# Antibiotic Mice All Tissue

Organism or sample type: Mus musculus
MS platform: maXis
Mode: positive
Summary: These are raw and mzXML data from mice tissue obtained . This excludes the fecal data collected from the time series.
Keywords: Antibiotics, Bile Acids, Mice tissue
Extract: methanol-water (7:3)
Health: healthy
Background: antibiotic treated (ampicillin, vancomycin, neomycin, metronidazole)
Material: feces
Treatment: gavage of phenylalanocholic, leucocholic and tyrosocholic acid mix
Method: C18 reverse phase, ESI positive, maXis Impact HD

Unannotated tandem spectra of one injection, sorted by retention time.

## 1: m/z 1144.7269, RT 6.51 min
moz: 104.1084, h: 11
moz: 184.0727, h: 9
moz: 211.2497, h: 5
moz: 240.1338, h: 5
moz: 383.3195, h: 6
moz: 502.3242, h: 8
moz: 520.2104, h: 6
moz: 520.3387, h: 100
moz: 521.3483, h: 31
moz: 542.3177, h: 18
moz: 563.2638, h: 5
moz: 571.3431, h: 7
moz: 777.2885, h: 5
moz: 899.7338, h: 5

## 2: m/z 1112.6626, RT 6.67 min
moz: 104.1067, h: 5
moz: 184.0746, h: 6
moz: 496.3385, h: 100
moz: 497.3434, h: 22
moz: 498.3439, h: 6
moz: 518.3233, h: 14
moz: 519.3270, h: 4

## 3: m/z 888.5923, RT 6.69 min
moz: 104.1084, h: 23
moz: 459.2485, h: 10
moz: 460.2451, h: 8
moz: 496.3505, h: 6
moz: 518.3219, h: 100
moz: 519.3252, h: 38
moz: 520.3354, h: 4
moz: 521.3170, h: 5

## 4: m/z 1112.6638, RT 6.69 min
moz: 104.1088, h: 7
moz: 496.3387, h: 100
moz: 497.3456, h: 22
moz: 518.3238, h: 21
moz: 519.3143, h: 11

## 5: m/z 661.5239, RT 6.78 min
moz: 81.0689, h: 4
moz: 95.0849, h: 9
moz: 109.1026, h: 11
moz: 123.1200, h: 7
moz: 135.1170, h: 4
moz: 137.1311, h: 6
moz: 155.1128, h: 5
moz: 165.1263, h: 4
moz: 179.1425, h: 5
moz: 233.2242, h: 4
moz: 243.2102, h: 4
moz: 261.2214, h: 26
moz: 279.2312, h: 100
moz: 280.2391, h: 10
moz: 297.2416, h: 12
moz: 298.2423, h: 7
moz: 311.2491, h: 8
moz: 329.2686, h: 4
moz: 393.2427, h: 4
moz: 465.3656, h: 5
moz: 483.3172, h: 5
moz: 483.3891, h: 8
moz: 485.3652, h: 6
moz: 643.4073, h: 4

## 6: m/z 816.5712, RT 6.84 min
moz: 104.1065, h: 35
moz: 459.2444, h: 4
moz: 485.2664, h: 46
moz: 486.2682, h: 17
moz: 518.3023, h: 4
moz: 544.3380, h: 100
moz: 545.3450, h: 25
moz: 546.3573, h: 4

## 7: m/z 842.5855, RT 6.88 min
moz: 104.1069, h: 48
moz: 105.1130, h: 8
moz: 180.1338, h: 5
moz: 263.1413, h: 5
moz: 263.9496, h: 4
moz: 277.2215, h: 6
moz: 418.2986, h: 5
moz: 446.3250, h: 6
moz: 485.2641, h: 65
moz: 486.2633, h: 18
moz: 496.2915, h: 5
moz: 544.3361, h: 100
moz: 545.3442, h: 37
moz: 546.3505, h: 6
moz: 574.2871, h: 5
moz: 734.6370, h: 4

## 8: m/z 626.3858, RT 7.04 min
moz: 121.1036, h: 10
moz: 137.0583, h: 62
moz: 161.0591, h: 14
moz: 177.0924, h: 100
moz: 178.0533, h: 9
moz: 178.0954, h: 19
moz: 184.0746, h: 8
moz: 191.1050, h: 29
moz: 193.1680, h: 7
moz: 199.0145, h: 9
moz: 203.0697, h: 7
moz: 233.0780, h: 14
moz: 248.0809, h: 8
moz: 277.0650, h: 12
moz: 299.2335, h: 7
moz: 317.2138, h: 11
moz: 353.2607, h: 7
moz: 387.3280, h: 14
moz: 389.0749, h: 7
moz: 415.3183, h: 19
moz: 416.2881, h: 8
moz: 447.2839, h: 17
moz: 448.2918, h: 12
moz: 478.9956, h: 10
moz: 540.0134, h: 7
moz: 541.0088, h: 7
moz: 623.0228, h: 35
moz: 624.0484, h: 8

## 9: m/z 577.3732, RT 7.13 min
moz: 111.1176, h: 4
moz: 115.0385, h: 4
moz: 119.0864, h: 5
moz: 135.1198, h: 5
moz: 137.0588, h: 100
moz: 138.0622, h: 9
moz: 141.0181, h: 7
moz: 145.0976, h: 5
moz: 147.1120, h: 5
moz: 151.0772, h: 5
moz: 161.0591, h: 46
moz: 162.0657, h: 6
moz: 163.0754, h: 11
moz: 177.0911, h: 62
moz: 178.0955, h: 6
moz: 191.1056, h: 19
moz: 192.1074, h: 5
moz: 201.0893, h: 5
moz: 203.0709, h: 16
moz: 204.0762, h: 5
moz: 233.0809, h: 13
moz: 259.0592, h: 5
moz: 277.0683, h: 12
moz: 279.0845, h: 8
moz: 466.3416, h: 15
moz: 467.3445, h: 4

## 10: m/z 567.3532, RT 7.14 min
moz: 81.0719, h: 8
moz: 109.1022, h: 7
moz: 111.0419, h: 11
moz: 123.0450, h: 57
moz: 137.0585, h: 8
moz: 145.0648, h: 7
moz: 147.0477, h: 21
moz: 151.0749, h: 10
moz: 161.0588, h: 13
moz: 163.0735, h: 11
moz: 165.0884, h: 7
moz: 171.0456, h: 6
moz: 182.0943, h: 7
moz: 187.0715, h: 7
moz: 189.0451, h: 9
moz: 201.0577, h: 7
moz: 211.0382, h: 8
moz: 215.1006, h: 7
moz: 333.2762, h: 8
moz: 346.3161, h: 8
moz: 375.3282, h: 21
moz: 391.3182, h: 100
moz: 392.3204, h: 24
moz: 393.3262, h: 12
moz: 415.3230, h: 17
moz: 457.3299, h: 8
moz: 467.3183, h: 9
moz: 564.4490, h: 7

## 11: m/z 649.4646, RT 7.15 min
moz: 125.0581, h: 6
moz: 135.1159, h: 7
moz: 160.1145, h: 6
moz: 205.9635, h: 6
moz: 238.1468, h: 6
moz: 249.0730, h: 6
moz: 251.1989, h: 6
moz: 263.1356, h: 5
moz: 277.0665, h: 7
moz: 317.1714, h: 6
moz: 317.2727, h: 7
moz: 320.2319, h: 6
moz: 335.2272, h: 18
moz: 337.2271, h: 8
moz: 350.1505, h: 5
moz: 455.3481, h: 6
moz: 471.3416, h: 14
moz: 495.3323, h: 6
moz: 539.3351, h: 7
moz: 635.3920, h: 6
moz: 647.3928, h: 11
moz: 647.4730, h: 6
moz: 649.4682, h: 100

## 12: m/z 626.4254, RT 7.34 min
moz: 151.0753, h: 100
moz: 152.0763, h: 15
moz: 175.0745, h: 21
moz: 191.1033, h: 32
moz: 192.1066, h: 7
moz: 205.1210, h: 15
moz: 247.0850, h: 5
moz: 279.2310, h: 5
moz: 322.0160, h: 5
moz: 415.3589, h: 6
moz: 480.3665, h: 6
moz: 623.0341, h: 12
moz: 624.0363, h: 6

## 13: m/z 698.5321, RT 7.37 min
moz: 346.2701, h: 100
moz: 347.2165, h: 7
moz: 347.2748, h: 22
moz: 375.2497, h: 25
moz: 376.2548, h: 6

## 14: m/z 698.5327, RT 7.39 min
moz: 346.2711, h: 100
moz: 347.2184, h: 24
moz: 347.2733, h: 20
moz: 348.2180, h: 4
moz: 375.2490, h: 27
moz: 376.2476, h: 11

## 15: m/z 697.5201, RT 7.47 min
moz: 108.0906, h: 8
moz: 164.9284, h: 6
moz: 165.0864, h: 5
moz: 197.1585, h: 5
moz: 219.0481, h: 6
moz: 226.1187, h: 6
moz: 243.1016, h: 5
moz: 306.2795, h: 12
moz: 307.2781, h: 14
moz: 346.2672, h: 10
moz: 347.2119, h: 11
moz: 375.2526, h: 10
moz: 396.1484, h: 7
moz: 554.4294, h: 7
moz: 695.2901, h: 7
moz: 697.5247, h: 100

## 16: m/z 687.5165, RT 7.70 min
moz: 105.0765, h: 4
moz: 121.8645, h: 4
moz: 131.0827, h: 5
moz: 223.1210, h: 4
moz: 310.1753, h: 5
moz: 333.2386, h: 100
moz: 334.2452, h: 18
moz: 377.2199, h: 4
moz: 377.2626, h: 34
moz: 378.2623, h: 7

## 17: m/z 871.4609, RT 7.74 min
moz: 133.0853, h: 7
moz: 161.1256, h: 5
moz: 162.9053, h: 25
moz: 174.1353, h: 4
moz: 178.0615, h: 6
moz: 244.1328, h: 8
moz: 296.1883, h: 5
moz: 305.9431, h: 5
moz: 340.2050, h: 6
moz: 377.2652, h: 100
moz: 378.2687, h: 41
moz: 393.2471, h: 5
moz: 513.3764, h: 4
moz: 517.1806, h: 7

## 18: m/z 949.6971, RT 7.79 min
moz: 126.1363, h: 4
moz: 147.1197, h: 5
moz: 159.0315, h: 4
moz: 179.1806, h: 6
moz: 189.1650, h: 7
moz: 203.1815, h: 6
moz: 217.1951, h: 10
moz: 245.2260, h: 18
moz: 246.2289, h: 9
moz: 246.8384, h: 7
moz: 247.2455, h: 4
moz: 261.2527, h: 4
moz: 263.2376, h: 17
moz: 264.2368, h: 5
moz: 273.2536, h: 4
moz: 297.2512, h: 4
moz: 299.2780, h: 10
moz: 301.2900, h: 7
moz: 337.2721, h: 25
moz: 355.2814, h: 5
moz: 383.3638, h: 100
moz: 384.3704, h: 30
moz: 385.3738, h: 5
moz: 401.3726, h: 13
moz: 402.3782, h: 6
moz: 559.3894, h: 5

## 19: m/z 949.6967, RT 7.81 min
moz: 81.0711, h: 7
moz: 121.1032, h: 7
moz: 129.0994, h: 5
moz: 141.0109, h: 5
moz: 161.1293, h: 7
moz: 163.1131, h: 5
moz: 163.1458, h: 5
moz: 165.1641, h: 7
moz: 175.1458, h: 4
moz: 180.0862, h: 5
moz: 189.1589, h: 5
moz: 193.1574, h: 4
moz: 201.1456, h: 4
moz: 214.8732, h: 4
moz: 245.2195, h: 17
moz: 263.2335, h: 25
moz: 264.2421, h: 5
moz: 301.2304, h: 5
moz: 337.2682, h: 11
moz: 355.2806, h: 11
moz: 377.2712, h: 8
moz: 381.3524, h: 5
moz: 383.3682, h: 100
moz: 384.2943, h: 4
moz: 384.3673, h: 41
moz: 401.3773, h: 12
moz: 402.3671, h: 4
moz: 559.3999, h: 5

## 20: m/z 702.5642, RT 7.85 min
moz: 184.0704, h: 4
moz: 347.2545, h: 6
moz: 348.2868, h: 100
moz: 349.2890, h: 19
moz: 350.2919, h: 5
moz: 377.2652, h: 49
moz: 378.2696, h: 8
moz: 379.2629, h: 5

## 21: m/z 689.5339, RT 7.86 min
moz: 279.2376, h: 4
moz: 331.2158, h: 8
moz: 332.2242, h: 14
moz: 335.1697, h: 4
moz: 335.2541, h: 28
moz: 337.2611, h: 5
moz: 377.2651, h: 100
moz: 378.2397, h: 5
moz: 378.2735, h: 17

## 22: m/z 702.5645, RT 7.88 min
moz: 184.0698, h: 10
moz: 347.2562, h: 10
moz: 348.2845, h: 100
moz: 349.2905, h: 25
moz: 351.2501, h: 6
moz: 377.2667, h: 50
moz: 378.2704, h: 10

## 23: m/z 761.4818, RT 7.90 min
moz: 124.1194, h: 6
moz: 155.1044, h: 6
moz: 161.1314, h: 5
moz: 173.1353, h: 6
moz: 175.1454, h: 11
moz: 184.0756, h: 20
moz: 185.0840, h: 5
moz: 188.0686, h: 6
moz: 230.9687, h: 6
moz: 231.1037, h: 6
moz: 238.1140, h: 6
moz: 244.1588, h: 7
moz: 282.2343, h: 6
moz: 289.0754, h: 6
moz: 300.1663, h: 9
moz: 375.1666, h: 8
moz: 403.2727, h: 8
moz: 409.2286, h: 7
moz: 449.2937, h: 6
moz: 644.4701, h: 6
moz: 664.4258, h: 16
moz: 743.4698, h: 7
moz: 759.4446, h: 8
moz: 761.4882, h: 100

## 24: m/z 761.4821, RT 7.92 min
moz: 108.0894, h: 2
moz: 116.0699, h: 2
moz: 184.0736, h: 7
moz: 233.1719, h: 3
moz: 277.1866, h: 3
moz: 285.0983, h: 2
moz: 292.1566, h: 3
moz: 335.2506, h: 2
moz: 403.2749, h: 3
moz: 407.2725, h: 3
moz: 435.3573, h: 3
moz: 618.4226, h: 4
moz: 620.3969, h: 3
moz: 664.4281, h: 7
moz: 665.4246, h: 5
moz: 717.4500, h: 4
moz: 742.4697, h: 3
moz: 759.4620, h: 4
moz: 761.4789, h: 100

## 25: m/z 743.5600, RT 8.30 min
moz: 86.0836, h: 6
moz: 86.0997, h: 6
moz: 89.0596, h: 6
moz: 133.0843, h: 7
moz: 177.1094, h: 6
moz: 231.2045, h: 5
moz: 233.1657, h: 6
moz: 263.1380, h: 17
moz: 271.0613, h: 5
moz: 292.1921, h: 6
moz: 306.2837, h: 15
moz: 308.2830, h: 5
moz: 333.2038, h: 5
moz: 335.2585, h: 5
moz: 366.3033, h: 5
moz: 382.2939, h: 16
moz: 385.2721, h: 5
moz: 387.2954, h: 5
moz: 404.2878, h: 8
moz: 405.2733, h: 6
moz: 461.3668, h: 7
moz: 462.3761, h: 11
moz: 514.3292, h: 5
moz: 599.4285, h: 5
moz: 741.3989, h: 5
moz: 741.4888, h: 8
moz: 741.5591, h: 8
moz: 743.5620, h: 100

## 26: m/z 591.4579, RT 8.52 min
moz: 95.0865, h: 3
moz: 119.0878, h: 3
moz: 190.1659, h: 3
moz: 293.2080, h: 53
moz: 294.2043, h: 6
moz: 321.1991, h: 4
moz: 321.2383, h: 40
moz: 322.2433, h: 14
moz: 323.2526, h: 3
moz: 549.3587, h: 3
moz: 591.4578, h: 100

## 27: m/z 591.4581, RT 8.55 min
moz: 81.0731, h: 2
moz: 91.0503, h: 2
moz: 119.0858, h: 1
moz: 142.9362, h: 2
moz: 147.1165, h: 3
moz: 151.0533, h: 1
moz: 161.1317, h: 1
moz: 177.0933, h: 2
moz: 184.0787, h: 2
moz: 219.1889, h: 2
moz: 243.1829, h: 2
moz: 270.2463, h: 2
moz: 293.2073, h: 30
moz: 294.1789, h: 3
moz: 294.2142, h: 6
moz: 310.3025, h: 1
moz: 321.1970, h: 2
moz: 321.2401, h: 25
moz: 322.2398, h: 7
moz: 323.2485, h: 2
moz: 372.0186, h: 2
moz: 533.2480, h: 5
moz: 534.2852, h: 2
moz: 591.4594, h: 100

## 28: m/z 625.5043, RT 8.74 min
moz: 173.1264, h: 4
moz: 247.9232, h: 5
moz: 279.2277, h: 7
moz: 331.9447, h: 5
moz: 393.9614, h: 6
moz: 413.9736, h: 5
moz: 455.9902, h: 5
moz: 457.9917, h: 6
moz: 476.0012, h: 5
moz: 476.9874, h: 4
moz: 477.9996, h: 5
moz: 478.9905, h: 4
moz: 539.9953, h: 15
moz: 566.3979, h: 4
moz: 621.9702, h: 13
moz: 622.0301, h: 100
moz: 623.0348, h: 27

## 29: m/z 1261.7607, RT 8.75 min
moz: 186.0772, h: 8
moz: 204.0854, h: 35
moz: 366.1400, h: 100
moz: 367.1411, h: 12
moz: 573.5378, h: 4

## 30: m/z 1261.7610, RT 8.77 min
moz: 204.0886, h: 22
moz: 366.1375, h: 100
moz: 367.1444, h: 22
moz: 368.1438, h: 5

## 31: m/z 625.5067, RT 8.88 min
moz: 147.1174, h: 6
moz: 149.1322, h: 7
moz: 179.1499, h: 5
moz: 181.1583, h: 5
moz: 228.1931, h: 4
moz: 269.8909, h: 5
moz: 328.2519, h: 4
moz: 331.9555, h: 6
moz: 373.9646, h: 6
moz: 393.9763, h: 5
moz: 415.9819, h: 5
moz: 449.3603, h: 6
moz: 455.9816, h: 11
moz: 475.9854, h: 6
moz: 477.9961, h: 6
moz: 540.0060, h: 22
moz: 541.0114, h: 12
moz: 558.0138, h: 9
moz: 565.3590, h: 6
moz: 566.3548, h: 5
moz: 621.9580, h: 9
moz: 622.0280, h: 100
moz: 622.9612, h: 6
moz: 623.0386, h: 32

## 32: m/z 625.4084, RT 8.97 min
moz: 287.9449, h: 5
moz: 293.2572, h: 4
moz: 413.9836, h: 5
moz: 415.9749, h: 6
moz: 475.9929, h: 5
moz: 477.9943, h: 9
moz: 540.0134, h: 20
moz: 540.9396, h: 4
moz: 541.0153, h: 9
moz: 558.0107, h: 9
moz: 621.9052, h: 4
moz: 622.0296, h: 100
moz: 623.0328, h: 32

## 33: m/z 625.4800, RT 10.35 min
moz: 173.1228, h: 5
moz: 218.1924, h: 4
moz: 230.9175, h: 4
moz: 316.2309, h: 6
moz: 476.0153, h: 6
moz: 477.9973, h: 13
moz: 540.0070, h: 7
moz: 558.0059, h: 7
moz: 621.9478, h: 10
moz: 622.0293, h: 100
moz: 623.0301, h: 45

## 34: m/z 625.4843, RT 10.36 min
moz: 289.9500, h: 4
moz: 330.2253, h: 10
moz: 331.2180, h: 4
moz: 333.2392, h: 4
moz: 351.9558, h: 6
moz: 393.9695, h: 5
moz: 477.9889, h: 5
moz: 478.0242, h: 8
moz: 540.0078, h: 11
moz: 541.0135, h: 10
moz: 621.9395, h: 4
moz: 622.0266, h: 100
moz: 623.0267, h: 24
moz: 623.4537, h: 6
moz: 625.4751, h: 9

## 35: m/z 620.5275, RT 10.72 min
moz: 81.0748, h: 29
moz: 95.0928, h: 29
moz: 149.1183, h: 30
moz: 331.9654, h: 27
moz: 399.3794, h: 31
moz: 458.0066, h: 35
moz: 476.0042, h: 34
moz: 478.0031, h: 58
moz: 540.0035, h: 100
moz: 558.0176, h: 84

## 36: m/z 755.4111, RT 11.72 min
moz: 87.0390, h: 5
moz: 94.0489, h: 6
moz: 94.0687, h: 11
moz: 96.0633, h: 5
moz: 113.0589, h: 6
moz: 115.0764, h: 5
moz: 157.1248, h: 12
moz: 159.1339, h: 6
moz: 166.1295, h: 7
moz: 176.0719, h: 5
moz: 186.1246, h: 6
moz: 233.1745, h: 5
moz: 303.2306, h: 5
moz: 389.2514, h: 9
moz: 407.1990, h: 6
moz: 428.9210, h: 6
moz: 447.2955, h: 6
moz: 493.2831, h: 7
moz: 506.3314, h: 7
moz: 639.3813, h: 8
moz: 639.4956, h: 100
moz: 640.4902, h: 44
moz: 640.9119, h: 5
moz: 641.5061, h: 17
moz: 685.4398, h: 5
moz: 686.4135, h: 7
moz: 699.9620, h: 5
moz: 753.5952, h: 8

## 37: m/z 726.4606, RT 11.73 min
moz: 685.4329, h: 100
moz: 686.4360, h: 42
moz: 687.4357, h: 15

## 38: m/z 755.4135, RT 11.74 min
moz: 136.0184, h: 5
moz: 447.2998, h: 7
moz: 487.3353, h: 5
moz: 503.3161, h: 4
moz: 639.4926, h: 100
moz: 640.2758, h: 5
moz: 640.4974, h: 36
moz: 641.4901, h: 5
moz: 685.4345, h: 16
moz: 686.4558, h: 8
